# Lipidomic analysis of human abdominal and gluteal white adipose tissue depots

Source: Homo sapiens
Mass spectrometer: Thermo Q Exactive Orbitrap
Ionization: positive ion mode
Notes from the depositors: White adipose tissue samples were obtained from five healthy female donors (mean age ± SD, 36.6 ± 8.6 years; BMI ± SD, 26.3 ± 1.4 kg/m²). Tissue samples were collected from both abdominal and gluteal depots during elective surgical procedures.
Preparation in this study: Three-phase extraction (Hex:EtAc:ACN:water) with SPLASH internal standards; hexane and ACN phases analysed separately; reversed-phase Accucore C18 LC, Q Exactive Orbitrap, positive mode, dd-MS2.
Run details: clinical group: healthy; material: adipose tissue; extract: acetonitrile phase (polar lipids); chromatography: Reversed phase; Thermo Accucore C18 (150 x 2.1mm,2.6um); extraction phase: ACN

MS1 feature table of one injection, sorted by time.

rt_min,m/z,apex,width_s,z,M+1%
9.36,647.3844,5.9e4,24,-,-
9.36,353.2689,5.1e4,62,-,-
9.41,383.3160,2.9e5,16,-,-
9.41,1067.5046,2.6e5,11,-,-
9.41,989.4878,2.1e5,11,-,-
9.41,955.7586,1.9e5,145,-,-
9.41,257.0999,8.9e4,99,-,-
9.41,411.1729,8.1e4,206,-,-
9.41,285.2429,5.6e4,67,-,-
9.45,558.4736,4.5e5,16,1,41
9.45,640.5885,3.1e5,14,1,49
9.45,674.4126,9.6e4,129,-,-
9.45,300.2175,7.7e4,64,-,-
9.45,719.4258,7.2e4,19,-,-
9.45,509.3256,6.0e4,48,-,-
9.50,592.4583,5.7e5,14,-,-
9.50,433.3684,5.6e5,24,1,29
9.50,806.4938,4.4e5,14,1,50
9.50,585.3566,3.1e5,11,-,-
9.50,415.3578,3.0e5,16,-,-
9.50,577.5199,2.3e5,14,-,-
9.50,828.4752,1.8e5,11,-,-
9.50,359.2055,8.6e4,362,-,-
9.50,265.1804,7.4e4,370,-,-
9.50,475.3108,6.0e4,180,-,-
9.54,786.5430,4.3e5,27,1,53
9.54,716.5574,2.6e5,25,1,44
9.54,559.4346,1.8e5,19,-,-
9.54,257.1905,7.4e4,161,-,-
9.54,299.2223,5.7e4,230,-,-
9.59,856.5086,4.4e5,14,1,45
9.59,860.5423,3.0e5,14,-,-
9.59,314.1474,9.5e4,292,-,-
9.64,328.0821,9.1e4,308,-,-
9.64,573.8511,6.9e4,11,-,-
9.68,445.3684,2.9e5,14,-,-
9.68,1125.7126,1.5e5,19,-,-
9.68,675.4145,1.4e5,16,-,-
9.68,670.4574,1.1e5,16,-,-
9.72,862.6259,2.7e5,11,-,-
9.72,1120.7568,2.0e5,22,-,-
9.72,922.4783,1.9e5,19,-,-
9.72,502.3748,1.2e5,132,-,-
9.72,797.5884,9.9e4,14,-,-
9.77,839.5146,4.8e5,32,-,-
9.77,817.5586,3.9e5,11,2,116
9.77,854.4899,3.6e5,16,1,53
9.77,603.5358,3.1e5,13,-,-
9.77,309.2058,1.3e5,236,-,-
9.77,251.0006,8.6e4,159,-,-
9.82,778.0633,4.7e5,14,1,43
9.82,755.0376,4.5e5,14,-,-
9.82,940.5277,3.6e5,11,1,45
9.82,769.0538,3.5e5,14,-,-
9.82,739.5972,2.3e5,14,-,-
9.82,789.6259,1.8e5,11,-,-
9.82,915.5447,1.8e5,16,-,-
9.82,727.0379,1.7e5,11,-,-
9.82,851.5055,1.6e5,24,-,-
9.82,997.5058,1.3e5,14,-,-
9.82,812.4927,1.2e5,16,-,-
9.82,814.4957,1.2e5,14,-,-
9.86,906.6068,5.6e5,19,1,65
9.86,510.4888,5.0e5,11,-,-
9.86,861.5316,4.9e5,16,1,37
9.86,856.5831,4.0e5,22,1,55
9.86,492.4779,2.1e5,11,-,-
9.86,774.5434,1.9e5,19,-,-
9.86,828.6160,1.6e5,14,-,-
9.86,845.5060,1.6e5,16,-,-
9.86,1121.7592,1.5e5,19,-,-
9.86,253.2164,1.4e5,116,-,-
9.90,629.5535,1.8e5,35,-,-
9.90,770.5988,1.3e5,22,-,-
9.90,275.2583,1.1e5,22,-,-
9.95,807.0668,5.2e5,24,-,-
9.95,518.4933,3.3e5,8,-,-
9.95,256.2637,1.3e5,46,-,-
9.95,288.2538,1.1e5,94,-,-
9.95,647.3838,9.5e4,16,-,-
9.95,265.1799,9.0e4,32,-,-
9.95,273.1853,8.5e4,108,-,-
10.00,891.5469,5.5e5,14,1,50
10.00,812.5544,5.0e5,11,-,-
10.00,942.5440,2.8e5,14,-,-
10.00,757.0537,2.7e5,19,-,-
10.00,742.0626,2.6e5,22,-,-
10.00,819.0683,2.3e5,16,-,-
10.00,933.5165,2.2e5,13,-,-
10.00,802.0427,1.6e5,16,-,-
10.04,758.4580,4.8e5,13,1,49
10.04,710.5144,4.4e5,13,-,-
10.04,864.5180,4.1e5,16,-,-
10.04,771.0659,3.5e5,11,-,-
10.04,1160.3329,3.2e5,14,-,-
10.04,824.5446,3.0e5,11,-,-
10.04,1172.3399,2.9e5,11,2,115
10.04,900.5052,2.7e5,16,-,-
10.04,906.4981,1.7e5,30,-,-
10.04,376.3066,1.7e5,408,-,-
